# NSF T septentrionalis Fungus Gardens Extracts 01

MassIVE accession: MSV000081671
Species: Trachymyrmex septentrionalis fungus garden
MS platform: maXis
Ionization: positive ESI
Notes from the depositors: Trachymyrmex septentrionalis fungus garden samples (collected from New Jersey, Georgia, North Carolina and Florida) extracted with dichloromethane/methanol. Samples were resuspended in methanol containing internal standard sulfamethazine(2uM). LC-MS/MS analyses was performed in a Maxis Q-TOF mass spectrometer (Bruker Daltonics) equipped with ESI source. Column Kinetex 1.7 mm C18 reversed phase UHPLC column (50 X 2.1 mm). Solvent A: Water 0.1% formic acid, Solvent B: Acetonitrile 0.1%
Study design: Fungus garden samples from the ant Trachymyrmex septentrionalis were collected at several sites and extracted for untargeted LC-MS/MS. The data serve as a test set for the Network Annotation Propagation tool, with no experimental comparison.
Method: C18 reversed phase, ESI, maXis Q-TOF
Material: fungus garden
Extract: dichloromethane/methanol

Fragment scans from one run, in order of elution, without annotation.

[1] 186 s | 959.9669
211.0593 → 0.15
363.1589 → 0.15
371.2653 → 0.23
385.1062 → 0.20
403.9718 → 0.19
413.0886 → 0.15
449.1119 → 0.14
464.9683 → 0.17
478.0307 → 0.15
525.1988 → 0.15
543.5782 → 0.20
576.0824 → 0.19
590.0545 → 0.17
619.1478 → 0.16
621.0525 → 0.17
706.1377 → 0.18
709.0779 → 0.19
769.9144 → 0.18
901.9919 → 0.17
919.3034 → 0.16
949.9520 → 0.17
957.9958 → 1.00

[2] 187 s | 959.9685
275.0935 → 0.17
341.1645 → 0.19
365.0971 → 0.15
471.0656 → 0.15
476.9387 → 0.16
480.4835 → 0.21
485.0692 → 0.17
502.0549 → 0.15
574.9525 → 0.25
589.1664 → 0.19
592.0614 → 0.18
620.0793 → 0.15
640.1273 → 0.14
640.1998 → 0.19
643.7501 → 0.26
657.5275 → 0.22
663.0572 → 0.15
678.2055 → 0.15
759.2690 → 0.16
779.0547 → 0.15
813.7123 → 0.15
958.0037 → 1.00

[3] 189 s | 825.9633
195.0954 → 0.07
226.1063 → 0.07
247.0953 → 0.07
249.0336 → 0.07
311.0491 → 0.09
319.0790 → 0.09
359.0141 → 0.06
391.0731 → 0.06
395.0451 → 0.08
405.1373 → 0.07
413.1732 → 0.06
433.1402 → 0.07
482.1843 → 0.08
496.9971 → 0.08
524.1391 → 0.07
559.2250 → 0.07
561.1341 → 0.10
596.2512 → 0.07
615.1537 → 0.06
711.9394 → 0.06
767.2276 → 0.08
825.9626 → 1.00

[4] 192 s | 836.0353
221.0769 → 0.16
252.0988 → 0.20
254.0937 → 0.18
369.0102 → 0.19
415.9584 → 0.15
425.0157 → 0.17
430.0196 → 0.18
449.1862 → 0.17
456.0349 → 0.21
456.0918 → 0.14
470.9962 → 0.15
481.1213 → 0.16
489.2479 → 0.15
498.6024 → 0.19
529.1293 → 0.16
564.1115 → 0.21
567.8432 → 0.17
573.1242 → 0.17
691.1898 → 0.17
807.9904 → 1.00
809.0063 → 0.32
836.0388 → 0.49

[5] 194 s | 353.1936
197.0263 → 0.07
210.0949 → 0.11
215.0992 → 0.07
217.1228 → 0.10
228.1239 → 0.11
247.0824 → 0.10
253.1819 → 0.15
255.0154 → 0.09
256.0539 → 0.09
266.2115 → 0.09
267.0902 → 0.10
268.1311 → 0.12
271.0931 → 0.07
275.0920 → 0.10
295.1060 → 0.08
320.1709 → 0.08
322.0962 → 0.08
328.1168 → 0.08
335.1876 → 0.10
349.1790 → 0.07
351.2126 → 0.09
353.1924 → 1.00

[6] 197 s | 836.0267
238.2207 → 0.16
321.0570 → 0.11
345.1285 → 0.10
355.1515 → 0.13
486.1017 → 0.14
487.2231 → 0.13
488.6796 → 0.15
499.9688 → 0.10
513.1691 → 0.10
549.0225 → 0.12
554.5653 → 0.13
562.5927 → 0.11
587.6849 → 0.11
604.1345 → 0.10
620.0957 → 0.10
639.6129 → 0.15
680.6285 → 0.18
755.3705 → 0.10
807.9999 → 1.00
808.9887 → 0.11
834.2902 → 0.11
836.0322 → 0.36

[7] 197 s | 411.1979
173.0961 → 0.09
194.9929 → 0.07
200.0838 → 0.14
209.0509 → 0.12
213.1364 → 0.12
215.1448 → 0.09
231.1587 → 0.15
239.0894 → 0.12
239.1251 → 0.10
241.0902 → 0.10
241.1278 → 0.09
247.1143 → 0.14
270.0539 → 0.08
271.0745 → 0.11
274.1546 → 0.08
279.1126 → 0.07
291.1729 → 0.09
329.1312 → 0.11
377.1458 → 0.09
395.0305 → 0.09
409.1733 → 0.09
411.2021 → 1.00

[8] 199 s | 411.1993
177.0943 → 0.07
184.0689 → 0.10
197.0778 → 0.07
228.0867 → 0.06
232.0669 → 0.08
233.1632 → 0.16
234.1511 → 0.07
281.0999 → 0.07
284.1331 → 0.06
290.0751 → 0.06
313.1234 → 0.08
318.0352 → 0.06
327.1826 → 0.08
333.1599 → 0.22
347.1472 → 0.07
349.1597 → 0.08
351.1728 → 0.23
389.1503 → 0.07
393.1802 → 0.06
393.2029 → 0.09
395.1553 → 0.06
411.2003 → 1.00

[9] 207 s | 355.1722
173.1007 → 0.06
184.0799 → 0.05
185.0806 → 0.07
189.1643 → 0.06
191.0469 → 0.09
192.1044 → 0.07
197.1330 → 0.10
204.1448 → 0.06
217.0887 → 0.07
218.9937 → 0.06
223.1030 → 0.08
231.1079 → 0.08
234.1627 → 0.07
241.1071 → 0.05
249.0900 → 0.07
259.0601 → 0.07
259.0895 → 0.08
273.1801 → 0.07
296.1274 → 0.10
298.9004 → 0.06
303.1778 → 0.06
355.1724 → 1.00

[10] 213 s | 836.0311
259.0185 → 0.08
273.1131 → 0.07
300.1674 → 0.08
309.1866 → 0.09
313.0902 → 0.07
349.1672 → 0.08
384.0064 → 0.10
406.1137 → 0.07
408.0768 → 0.09
476.1540 → 0.07
477.0730 → 0.07
485.1871 → 0.12
519.0488 → 0.08
554.1742 → 0.07
561.0359 → 0.08
579.2384 → 0.10
593.1464 → 0.09
612.6722 → 0.12
653.3038 → 0.08
807.9989 → 1.00
808.9878 → 0.10
836.0402 → 0.34

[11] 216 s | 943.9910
189.0939 → 0.12
198.1279 → 0.11
225.1493 → 0.16
401.0949 → 0.12
424.4736 → 0.17
433.1001 → 0.11
444.4876 → 0.11
521.1739 → 0.11
523.1499 → 0.10
559.1392 → 0.13
579.1799 → 0.10
595.4920 → 0.10
605.1281 → 0.12
610.0948 → 0.12
617.5953 → 0.12
645.0981 → 0.11
677.9695 → 0.12
685.6228 → 0.11
783.6063 → 0.11
901.9937 → 0.10
922.0015 → 0.12
943.9869 → 1.00

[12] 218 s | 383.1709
170.1588 → 0.18
173.1140 → 0.18
183.0813 → 0.16
183.1485 → 1.00
184.1479 → 0.29
189.0955 → 0.15
197.0932 → 0.19
199.1169 → 0.19
202.1778 → 0.17
203.1131 → 0.24
203.1405 → 0.18
204.0393 → 0.24
204.0769 → 0.18
205.1330 → 0.21
210.0972 → 0.15
230.0967 → 0.36
246.1292 → 0.17
258.1115 → 0.23
261.0826 → 0.17
266.9789 → 0.16
296.0542 → 0.14
364.1787 → 0.19

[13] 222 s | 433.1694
171.0819 → 0.07
189.0524 → 0.11
192.0368 → 0.09
213.0383 → 0.07
213.1463 → 0.08
223.1044 → 0.08
229.0778 → 0.10
234.9658 → 0.07
240.1557 → 0.07
253.1987 → 0.08
254.0854 → 0.08
262.0895 → 0.09
266.0160 → 0.07
272.0608 → 0.08
282.0428 → 0.07
291.1216 → 0.07
301.1260 → 0.17
302.1306 → 0.14
361.1999 → 0.07
366.0953 → 0.07
430.2353 → 0.07
433.1686 → 1.00

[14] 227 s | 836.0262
187.0306 → 0.15
215.9082 → 0.14
243.1028 → 0.14
266.1256 → 0.15
293.0985 → 0.15
397.0908 → 0.15
399.1956 → 0.21
409.1204 → 0.17
426.1844 → 0.17
438.0460 → 0.15
531.6962 → 0.17
534.1798 → 0.14
559.1431 → 0.16
585.2571 → 0.25
592.6957 → 0.17
595.6449 → 0.23
608.3720 → 0.14
621.2294 → 0.16
773.2614 → 0.14
808.0099 → 1.00
809.0002 → 0.29
821.3286 → 0.14

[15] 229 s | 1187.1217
191.0873 → 0.05
192.0886 → 0.06
249.0906 → 1.00
250.0992 → 0.14
261.1089 → 0.05
266.1171 → 0.82
330.1405 → 0.06
449.1216 → 0.06
509.1781 → 0.06
521.1387 → 0.06
619.2844 → 0.05
649.9969 → 0.05
695.0059 → 0.08
715.9941 → 0.06
727.1628 → 0.06
794.0905 → 0.05
800.2004 → 0.06
846.1389 → 0.07
847.1879 → 0.05
860.4937 → 0.06
898.2953 → 0.06
922.0435 → 0.07

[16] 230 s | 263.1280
175.1076 → 0.11
180.0517 → 0.10
185.0978 → 0.13
189.0661 → 0.10
190.0777 → 0.43
191.0851 → 1.00
193.0783 → 0.05
193.0989 → 0.09
200.1152 → 0.08
203.0880 → 0.20
207.0803 → 0.11
216.9812 → 0.11
217.0134 → 0.11
219.0772 → 0.18
224.0155 → 0.11
227.0996 → 0.10
231.0792 → 0.08
234.0102 → 0.09
236.0824 → 0.05
244.1371 → 0.09
245.0661 → 0.08
249.0912 → 0.75

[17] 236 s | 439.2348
219.0307 → 0.14
231.0664 → 0.10
239.0247 → 0.19
242.1647 → 0.08
277.1409 → 0.09
277.1806 → 0.14
281.1043 → 0.15
281.1598 → 0.11
283.0981 → 0.09
297.2249 → 0.10
299.1117 → 0.09
311.1400 → 0.10
361.0554 → 0.08
378.1911 → 0.11
379.2382 → 0.09
407.2058 → 0.09
421.2103 → 0.10
422.1405 → 0.12
422.9842 → 0.16
424.2449 → 0.08
437.2936 → 0.08
439.2308 → 1.00

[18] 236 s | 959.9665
201.1307 → 0.16
287.1010 → 0.16
378.1725 → 0.18
381.2215 → 0.15
443.1600 → 0.15
498.4747 → 0.15
500.0736 → 0.17
501.1680 → 0.20
529.1083 → 0.17
537.0446 → 0.14
553.1270 → 0.14
583.6054 → 0.15
643.7085 → 0.17
666.4611 → 0.21
679.7052 → 0.24
717.6328 → 0.14
752.3271 → 0.18
789.9752 → 0.17
791.2086 → 0.19
825.0933 → 0.16
859.3365 → 0.16
957.9909 → 1.00

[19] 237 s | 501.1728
183.0668 → 0.19
193.0861 → 0.48
197.1334 → 0.10
205.0547 → 0.11
207.0635 → 0.13
216.0764 → 1.00
216.1059 → 0.13
237.1039 → 0.12
241.1640 → 0.12
248.0894 → 0.10
283.1363 → 0.12
286.1917 → 0.12
296.1724 → 0.10
323.1819 → 0.10
347.2584 → 0.17
362.1885 → 0.15
413.1883 → 0.11
414.2196 → 0.10
429.0352 → 0.11
433.9331 → 0.10
448.0754 → 0.10
501.1742 → 0.21

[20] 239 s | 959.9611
183.0621 → 0.19
315.0364 → 0.20
318.2202 → 0.16
423.0358 → 0.22
455.6501 → 0.23
461.2576 → 0.17
507.1722 → 0.20
512.1218 → 0.22
531.1718 → 0.17
545.3210 → 0.16
578.6224 → 0.20
585.2494 → 0.16
615.2860 → 0.21
619.0035 → 0.16
624.6074 → 0.20
645.0810 → 0.16
649.2475 → 0.17
774.7736 → 0.17
835.3176 → 0.21
872.9108 → 0.19
926.1647 → 0.18
957.9904 → 1.00

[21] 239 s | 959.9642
295.1885 → 0.14
335.1936 → 0.14
371.2529 → 0.14
409.2075 → 0.13
422.2789 → 0.14
428.1398 → 0.12
435.2386 → 0.14
450.6847 → 0.14
506.1432 → 0.15
542.1883 → 0.15
548.0984 → 0.17
555.1250 → 0.16
568.1685 → 0.13
577.3131 → 0.13
597.6782 → 0.14
612.2228 → 0.16
662.0193 → 0.13
678.1269 → 0.13
681.2037 → 0.12
828.9581 → 0.13
944.3383 → 0.12
957.9869 → 1.00

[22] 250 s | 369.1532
169.0626 → 0.15
175.1142 → 0.22
179.0730 → 0.17
183.1160 → 0.40
184.1110 → 0.23
185.1008 → 0.21
198.0920 → 0.20
199.1053 → 0.45
202.0967 → 0.17
203.1075 → 0.48
209.0985 → 0.34
213.0893 → 0.16
219.1111 → 0.19
221.1155 → 0.32
227.1061 → 1.00
245.1165 → 0.81
246.1120 → 0.35
247.1308 → 0.18
261.1110 → 0.18
263.1332 → 0.18
273.1063 → 0.17
278.1001 → 0.16

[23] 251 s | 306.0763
171.1226 → 0.02
206.0661 → 0.02
234.0512 → 0.04
241.0713 → 0.02
241.1938 → 0.02
247.1433 → 0.02
255.0442 → 0.01
263.0587 → 0.35
264.0587 → 0.12
265.0673 → 0.02
273.1438 → 0.02
277.1123 → 0.02
291.0535 → 0.18
292.0537 → 0.01
306.0763 → 1.00

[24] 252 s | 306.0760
182.0646 → 0.01
183.1418 → 0.01
187.0607 → 0.01
205.1363 → 0.01
217.0014 → 0.01
234.0536 → 0.02
235.0598 → 0.03
239.0620 → 0.01
246.0590 → 0.01
259.0560 → 0.01
263.0597 → 0.25
264.0629 → 0.12
265.0646 → 0.02
291.0524 → 0.16
295.0429 → 0.01
306.0768 → 1.00

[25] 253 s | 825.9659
181.1027 → 0.05
258.1660 → 0.06
263.1299 → 0.05
318.1602 → 0.07
365.1366 → 0.05
461.9924 → 0.06
467.1198 → 0.07
489.2041 → 0.08
502.1370 → 0.07
525.6933 → 0.05
526.2465 → 0.06
554.1409 → 0.05
562.1122 → 0.05
571.0629 → 0.05
576.2224 → 0.05
582.7630 → 0.06
611.9316 → 0.05
665.1830 → 0.06
779.2993 → 0.05
793.0744 → 0.07
822.0251 → 0.07
825.9679 → 1.00

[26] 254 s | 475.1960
183.0757 → 0.13
205.0470 → 1.00
206.0477 → 0.23
206.1263 → 0.13
226.1716 → 0.12
239.1126 → 0.13
244.1333 → 0.14
266.0757 → 0.29
267.0819 → 0.12
285.2144 → 0.13
287.2031 → 0.12
309.1241 → 0.12
311.1139 → 0.13
323.0876 → 0.17
353.2484 → 0.12
382.2895 → 0.12
404.1761 → 0.12
412.2489 → 0.13
440.1321 → 0.15
460.1745 → 0.16
473.2278 → 0.12
475.1944 → 0.54

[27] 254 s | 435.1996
179.0668 → 0.14
181.0841 → 0.24
183.1218 → 0.13
189.0590 → 0.15
194.0943 → 0.13
195.0955 → 0.13
197.1266 → 0.13
199.0989 → 0.14
209.1181 → 1.00
215.0718 → 0.12
217.0939 → 0.16
224.1095 → 0.14
233.0427 → 0.11
266.0811 → 0.12
281.0492 → 0.15
282.1442 → 0.11
319.1989 → 0.20
375.1844 → 0.12
403.1014 → 0.12
403.1733 → 0.25
433.1814 → 0.14
433.2502 → 0.15

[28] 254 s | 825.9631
175.1162 → 0.07
187.1504 → 0.07
257.0763 → 0.10
262.0494 → 0.06
275.1617 → 0.09
345.1338 → 0.06
353.1183 → 0.09
359.1630 → 0.10
475.2000 → 0.11
476.1973 → 0.08
503.1737 → 0.06
505.2532 → 0.07
524.7377 → 0.08
536.2373 → 0.08
541.6871 → 0.08
582.1071 → 0.06
652.9125 → 0.06
695.6005 → 0.07
711.9504 → 0.07
822.0097 → 0.08
823.2012 → 0.06
825.9728 → 1.00

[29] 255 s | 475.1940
177.0507 → 0.17
194.1255 → 0.15
199.1037 → 0.14
203.1460 → 0.17
205.0456 → 1.00
206.0486 → 0.15
207.0716 → 0.14
207.1123 → 0.14
208.1000 → 0.15
241.2036 → 0.17
245.0810 → 0.14
267.0820 → 0.26
275.1642 → 0.23
281.1933 → 0.21
305.1783 → 0.21
353.2838 → 0.15
354.9670 → 0.14
362.1345 → 0.14
383.1451 → 0.19
394.2814 → 0.17
413.2730 → 0.19
457.1671 → 0.16

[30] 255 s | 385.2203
187.0232 → 0.12
187.0837 → 0.18
187.1449 → 0.15
194.0502 → 0.16
200.1095 → 0.15
207.0472 → 0.15
212.0939 → 0.17
223.1506 → 0.13
224.0708 → 0.20
227.1048 → 0.15
239.1449 → 0.21
240.1089 → 0.14
246.0848 → 0.14
253.1805 → 0.13
254.9784 → 0.21
257.0511 → 0.15
260.1267 → 0.21
263.1324 → 0.14
279.1952 → 0.17
339.2164 → 0.16
367.2373 → 0.21
385.2183 → 1.00

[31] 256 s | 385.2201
175.1442 → 0.13
185.1406 → 0.11
215.1080 → 0.10
215.1359 → 0.14
239.1100 → 0.12
245.1125 → 0.28
265.0839 → 0.23
268.7109 → 0.18
269.0212 → 0.16
269.1162 → 0.11
269.1414 → 0.32
281.0992 → 0.10
289.0235 → 0.13
304.9469 → 0.11
305.1555 → 0.15
308.0939 → 0.13
310.8065 → 0.14
345.2329 → 0.12
348.0503 → 0.11
353.1615 → 0.11
383.1337 → 0.11
385.2205 → 1.00

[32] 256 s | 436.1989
178.1009 → 0.30
183.1165 → 0.31
184.1210 → 0.15
185.1317 → 0.20
208.1375 → 0.15
209.1160 → 1.00
213.1552 → 0.17
219.0717 → 0.18
222.0349 → 0.20
227.1101 → 0.20
229.1210 → 0.22
238.1544 → 0.16
249.1248 → 0.20
255.1397 → 0.18
265.1507 → 0.16
299.0583 → 0.24
313.1468 → 0.16
313.1759 → 0.18
315.0935 → 0.19
330.1774 → 0.18
337.9832 → 0.15
403.1825 → 0.16

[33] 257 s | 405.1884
178.0999 → 0.17
180.0970 → 0.11
181.0862 → 1.00
194.0946 → 0.51
195.1004 → 0.12
209.1165 → 0.98
210.1189 → 0.25
218.1617 → 0.18
223.1268 → 0.12
235.1053 → 0.18
237.0570 → 0.13
243.1331 → 0.11
253.1021 → 0.14
256.1907 → 0.12
279.0532 → 0.13
309.1773 → 0.16
330.6655 → 0.18
346.0916 → 0.12
380.1697 → 0.11
384.2574 → 0.12
396.9909 → 0.13
403.2489 → 0.14

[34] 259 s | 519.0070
171.1166 → 0.14
190.1779 → 0.17
235.1274 → 0.14
255.0579 → 0.15
271.1129 → 0.14
317.1972 → 0.15
343.1907 → 0.15
353.2455 → 0.23
386.4760 → 0.17
416.1801 → 0.15
424.4741 → 0.34
429.2910 → 0.16
437.2798 → 0.17
469.2905 → 0.20
473.2901 → 0.16
481.2198 → 0.14
483.2727 → 0.23
498.9954 → 0.17
501.2840 → 0.17
516.3689 → 1.00
517.2762 → 0.23
517.3690 → 0.60

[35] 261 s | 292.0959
183.1227 → 0.06
184.0887 → 0.11
187.1073 → 0.06
191.0804 → 0.08
197.1273 → 0.08
205.0812 → 0.06
211.0592 → 0.11
215.1019 → 0.05
219.0677 → 0.06
231.0691 → 0.07
248.0695 → 1.00
249.0766 → 0.22
250.0802 → 0.07
257.0720 → 0.06
260.0815 → 0.18
261.1146 → 0.10
262.0485 → 0.17
276.0683 → 0.45
277.0736 → 0.97
278.0777 → 0.32
292.0987 → 0.85

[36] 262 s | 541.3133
163.0732 → 0.10
193.0491 → 0.15
194.0432 → 0.10
251.0753 → 0.17
275.1641 → 0.09
285.1876 → 0.10
285.2260 → 0.10
295.0800 → 0.11
321.2211 → 0.09
336.1087 → 0.09
349.1975 → 0.08
350.1544 → 0.09
351.0544 → 0.12
353.1920 → 0.09
387.2097 → 0.12
396.0829 → 0.09
448.2929 → 0.11
460.2991 → 0.09
479.0468 → 0.10
501.2571 → 0.09
539.2967 → 0.13
541.3076 → 1.00

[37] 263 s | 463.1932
169.0645 → 0.15
181.0892 → 0.25
184.0675 → 0.17
192.0788 → 0.56
193.0837 → 0.95
194.0936 → 0.24
206.1109 → 0.13
209.1279 → 0.17
211.0940 → 1.00
211.1476 → 0.15
226.1304 → 0.13
229.0924 → 0.24
237.1272 → 0.14
251.1453 → 0.21
280.1024 → 0.20
289.2203 → 0.14
295.0893 → 0.15
318.9900 → 0.18
320.1326 → 0.14
341.2102 → 0.14
353.0826 → 0.14
428.1810 → 0.14

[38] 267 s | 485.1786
164.0768 → 0.11
173.1341 → 0.14
177.1322 → 0.13
183.0670 → 0.41
192.0791 → 0.40
193.0854 → 1.00
194.1156 → 0.10
205.0476 → 0.51
206.0966 → 0.22
216.0789 → 0.28
221.1154 → 0.82
225.1243 → 0.11
232.0796 → 0.17
237.1661 → 0.10
239.0703 → 0.12
247.1355 → 0.13
250.1037 → 0.10
267.1700 → 0.13
271.0906 → 0.10
327.0075 → 0.19
358.0570 → 0.11
397.1628 → 0.11

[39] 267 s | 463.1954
167.0684 → 0.10
177.0499 → 0.09
179.0720 → 0.27
182.0936 → 0.09
191.0704 → 0.19
192.0784 → 1.00
193.0856 → 0.63
194.0963 → 0.24
196.1021 → 0.08
206.0911 → 0.19
207.1006 → 0.13
209.0777 → 0.15
211.0963 → 0.84
212.1021 → 0.12
213.1010 → 0.10
221.1224 → 0.31
223.1132 → 0.10
238.1037 → 0.09
247.0964 → 0.10
333.1456 → 0.10
335.2059 → 0.09
359.1053 → 0.08

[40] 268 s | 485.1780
178.0953 → 0.14
183.0650 → 0.59
186.0996 → 0.10
192.0772 → 0.41
193.0845 → 0.63
194.0949 → 0.15
195.1113 → 0.10
203.0672 → 0.12
205.0480 → 0.21
216.0800 → 0.17
221.1171 → 1.00
222.1210 → 0.10
232.0755 → 0.11
241.1616 → 0.12
245.1537 → 0.17
245.1874 → 0.10
324.0116 → 0.13
373.0726 → 0.14
439.3123 → 0.11
441.2887 → 0.11
447.3037 → 0.11
449.2692 → 0.11

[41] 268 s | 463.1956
179.0670 → 0.11
181.0843 → 0.10
185.1005 → 0.08
192.0754 → 0.28
193.0852 → 1.00
194.0912 → 0.42
195.0896 → 0.08
196.0726 → 0.14
208.1028 → 0.08
209.0823 → 0.09
211.0974 → 0.49
212.0982 → 0.21
221.1159 → 0.36
225.1638 → 0.07
235.0962 → 0.08
256.2279 → 0.08
265.1495 → 0.08
269.1390 → 0.08
279.9489 → 0.09
301.0668 → 0.09
393.8639 → 0.08
403.2033 → 0.08

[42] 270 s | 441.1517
214.0849 → 0.14
221.1323 → 0.15
232.0695 → 1.00
233.0847 → 0.15
233.1535 → 0.12
251.1056 → 0.11
255.1697 → 0.12
259.1374 → 0.14
262.1731 → 0.13
287.1224 → 0.14
297.1979 → 0.15
311.1799 → 0.13
323.1966 → 0.13
327.2297 → 0.13
329.1321 → 0.14
344.2112 → 0.12
360.9813 → 0.16
394.2913 → 0.13
401.1787 → 0.14
421.2177 → 0.11
423.2344 → 0.11
438.2375 → 0.12

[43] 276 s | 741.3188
219.0614 → 0.11
234.1451 → 0.10
265.1511 → 0.11
268.1339 → 0.16
279.1566 → 0.11
309.2253 → 0.10
360.1642 → 0.15
388.1826 → 0.11
395.6900 → 0.13
412.2015 → 0.13
423.1122 → 0.10
440.0494 → 0.10
478.1449 → 0.10
525.3246 → 0.10
582.7916 → 0.10
590.2098 → 0.11
598.6398 → 0.13
599.5120 → 0.24
681.2929 → 0.13
705.2368 → 0.10
712.4383 → 0.11
741.3155 → 1.00

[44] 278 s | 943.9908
296.1127 → 0.13
377.9777 → 0.17
378.0987 → 0.12
433.2021 → 0.16
436.1513 → 0.14
445.1924 → 0.14
453.0950 → 0.12
461.2049 → 0.16
504.9119 → 0.12
525.3079 → 0.12
526.3314 → 0.12
543.2303 → 0.12
556.2179 → 0.19
587.1039 → 0.12
638.6861 → 0.14
657.9682 → 0.12
680.6852 → 0.12
688.2342 → 0.14
749.2560 → 0.14
859.7473 → 0.13
902.0226 → 0.13
943.9899 → 1.00

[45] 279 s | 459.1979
177.0542 → 0.26
183.1182 → 0.28
185.1331 → 0.15
189.0470 → 0.16
192.1436 → 0.23
198.1005 → 0.16
205.0470 → 0.95
206.0544 → 0.17
209.1228 → 0.21
217.0791 → 0.22
217.1192 → 0.16
231.1128 → 0.17
250.0808 → 1.00
251.1371 → 0.23
261.1801 → 0.20
262.1225 → 0.17
265.1635 → 0.17
280.2137 → 0.20
289.1717 → 0.18
428.1729 → 0.16
444.1699 → 0.16
459.1981 → 0.99

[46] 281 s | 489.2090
189.1205 → 0.20
205.0465 → 0.70
217.1004 → 0.16
217.1709 → 0.15
219.0662 → 0.76
219.0942 → 0.15
225.1256 → 0.15
227.1417 → 0.20
227.1769 → 0.21
231.1129 → 0.21
273.1552 → 0.20
280.0935 → 0.41
311.2345 → 0.15
339.1870 → 0.17
355.1928 → 0.18
362.2691 → 0.15
378.2911 → 0.15
421.2690 → 0.17
451.2080 → 0.15
451.2922 → 0.17
459.1808 → 0.19
489.2091 → 1.00

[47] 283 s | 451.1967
175.1178 → 0.08
178.0921 → 0.09
178.1145 → 0.11
179.0662 → 0.13
179.0992 → 0.17
181.0879 → 0.25
185.0953 → 0.08
191.0691 → 0.09
193.0791 → 0.07
194.0928 → 0.10
197.1298 → 0.08
203.0704 → 0.09
209.1167 → 1.00
210.1319 → 0.08
215.1872 → 0.09
219.0978 → 0.08
227.0697 → 0.08
273.0759 → 0.10
299.2333 → 0.09
305.0686 → 0.11
316.1038 → 0.08
341.2322 → 0.08

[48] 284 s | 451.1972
171.0506 → 0.09
178.1037 → 0.08
183.1144 → 0.13
194.0483 → 0.08
194.0932 → 0.40
206.0090 → 0.11
209.1165 → 1.00
225.0804 → 0.07
233.1270 → 0.07
241.0360 → 0.10
245.0710 → 0.09
252.1706 → 0.09
257.0505 → 0.08
273.1134 → 0.07
277.1768 → 0.10
290.0803 → 0.07
297.1561 → 0.07
339.2377 → 0.07
343.1400 → 0.08
404.0217 → 0.07
441.7484 → 0.07
449.2333 → 0.07

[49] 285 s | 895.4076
178.0928 → 0.14
183.1085 → 0.14
209.1185 → 0.27
210.1201 → 0.16
264.1686 → 0.12
280.1331 → 0.13
350.0931 → 0.14
429.1857 → 0.12
445.2166 → 0.12
459.1997 → 1.00
460.1958 → 0.57
475.5806 → 0.13
479.9330 → 0.13
512.1633 → 0.11
543.2063 → 0.13
581.2374 → 0.12
606.6992 → 0.12
616.3142 → 0.11
619.2823 → 0.12
625.1301 → 0.16
655.8518 → 0.13
661.2349 → 0.11

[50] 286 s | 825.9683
183.0846 → 0.12
216.0991 → 0.07
241.0107 → 0.09
281.0988 → 0.07
281.1605 → 0.07
299.1316 → 0.08
319.1389 → 0.09
385.1866 → 0.07
388.0927 → 0.08
459.3018 → 0.07
462.1963 → 0.07
475.6557 → 0.07
487.0705 → 0.08
509.8686 → 0.10
592.6706 → 0.07
602.1712 → 0.08
685.2675 → 0.08
693.9408 → 0.11
746.2165 → 0.07
775.3809 → 0.08
822.0298 → 0.15
825.9699 → 1.00

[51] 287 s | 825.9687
205.0437 → 0.05
210.1215 → 0.07
249.1693 → 0.05
329.1596 → 0.06
335.1917 → 0.05
370.9674 → 0.06
375.1754 → 0.05
392.2123 → 0.05
410.4903 → 0.05
456.0774 → 0.06
501.3109 → 0.06
523.2828 → 0.05
542.2877 → 0.06
551.7827 → 0.05
593.2772 → 0.07
740.4426 → 0.06
779.5507 → 0.07
812.3120 → 0.06
822.0236 → 0.11
822.2525 → 0.05
823.9832 → 0.05
825.9658 → 1.00

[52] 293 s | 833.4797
329.1355 → 0.12
527.3350 → 1.00
528.3361 → 0.29
529.3459 → 0.11
808.0018 → 0.09

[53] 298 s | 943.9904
230.0838 → 0.14
247.0515 → 0.14
261.0597 → 0.13
329.1346 → 1.00
329.3860 → 0.16
330.1390 → 0.18
333.0964 → 0.15
347.1443 → 0.29
369.0943 → 0.15
388.1796 → 0.14
424.4711 → 0.15
451.2447 → 0.14
451.9866 → 0.14
484.5613 → 0.14
488.2346 → 0.13
502.5893 → 0.17
512.6866 → 0.16
633.3051 → 0.14
636.2819 → 0.18
640.6731 → 0.16
728.7023 → 0.15
943.9940 → 0.39

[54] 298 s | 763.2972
193.0830 → 0.08
216.0741 → 0.35
397.1129 → 0.05
457.1831 → 1.00
458.1850 → 0.14
459.2008 → 0.04
461.1383 → 0.04
477.1140 → 0.17
478.1238 → 0.07

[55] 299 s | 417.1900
161.0531 → 0.13
177.0934 → 0.12
181.0832 → 0.35
194.0920 → 0.25
203.1434 → 0.12
209.1161 → 1.00
210.1192 → 0.14
211.1864 → 0.16
232.1348 → 0.16
234.0948 → 0.14
234.1600 → 0.11
237.1300 → 0.12
245.0080 → 0.11
249.1607 → 0.11
268.2107 → 0.12
289.2612 → 0.16
297.1006 → 0.13
302.1022 → 0.12
305.1682 → 0.17
341.0276 → 0.11
387.2080 → 0.17
414.1346 → 0.11

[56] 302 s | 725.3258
229.1170 → 0.06
269.1191 → 0.06
271.0204 → 0.07
282.1114 → 0.05
282.1909 → 0.06
293.1765 → 0.06
331.1516 → 0.09
334.0038 → 0.07
365.1497 → 0.07
409.2209 → 0.07
427.0962 → 0.06
473.1299 → 0.06
489.3101 → 0.07
532.1971 → 0.07
538.2712 → 0.06
555.2133 → 0.06
561.1725 → 0.07
586.2530 → 0.06
634.2027 → 0.05
675.7646 → 0.07
723.3088 → 0.06
725.3251 → 1.00

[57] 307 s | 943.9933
345.1175 → 0.14
357.1537 → 0.14
367.2134 → 0.16
395.4836 → 0.17
397.1806 → 0.14
444.0460 → 0.16
480.4766 → 0.15
492.6524 → 0.14
587.2009 → 0.13
587.2622 → 0.14
598.3029 → 0.14
599.2156 → 0.16
616.3378 → 0.16
629.3056 → 0.17
656.7958 → 0.14
731.2971 → 0.19
744.6455 → 0.14
818.6006 → 0.16
882.3409 → 0.13
906.1322 → 0.15
921.9996 → 0.16
943.9858 → 1.00

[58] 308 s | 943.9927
243.1126 → 0.18
255.0617 → 0.19
290.0959 → 0.18
305.1031 → 0.17
397.0480 → 0.24
403.2338 → 0.17
415.2216 → 0.17
433.2062 → 0.21
439.2052 → 0.19
454.3189 → 0.19
468.1805 → 0.18
480.4861 → 0.20
555.2817 → 0.19
569.2455 → 0.19
599.1783 → 0.17
667.3090 → 0.23
742.3569 → 0.19
781.2299 → 0.21
902.0012 → 0.32
925.1517 → 0.17
941.3760 → 0.21
943.9904 → 1.00

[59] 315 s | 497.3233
189.1246 → 0.09
199.0759 → 0.09
201.0566 → 0.14
203.1805 → 0.09
208.1260 → 0.08
216.1156 → 0.11
227.1025 → 0.08
229.1180 → 0.10
233.1340 → 0.08
234.0474 → 0.08
237.1100 → 0.08
240.0675 → 0.08
240.1530 → 0.08
267.0930 → 0.08
276.1323 → 0.08
304.0927 → 0.09
327.1482 → 0.08
344.1017 → 0.09
421.2427 → 0.09
436.2517 → 0.11
451.2049 → 0.08
497.3260 → 1.00

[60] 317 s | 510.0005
184.0706 → 0.43
185.0245 → 0.39
199.1469 → 0.55
207.1412 → 0.34
209.1295 → 0.63
259.1721 → 0.32
289.2451 → 0.35
335.1586 → 0.32
347.2391 → 0.35
356.2018 → 0.39
370.1300 → 0.32
377.4630 → 0.47
391.0149 → 0.45
395.4851 → 0.35
424.4732 → 0.72
433.4730 → 0.36
442.4812 → 0.32
447.2513 → 0.31
455.2793 → 0.31
473.1440 → 1.00
491.1622 → 0.84
495.3133 → 0.33
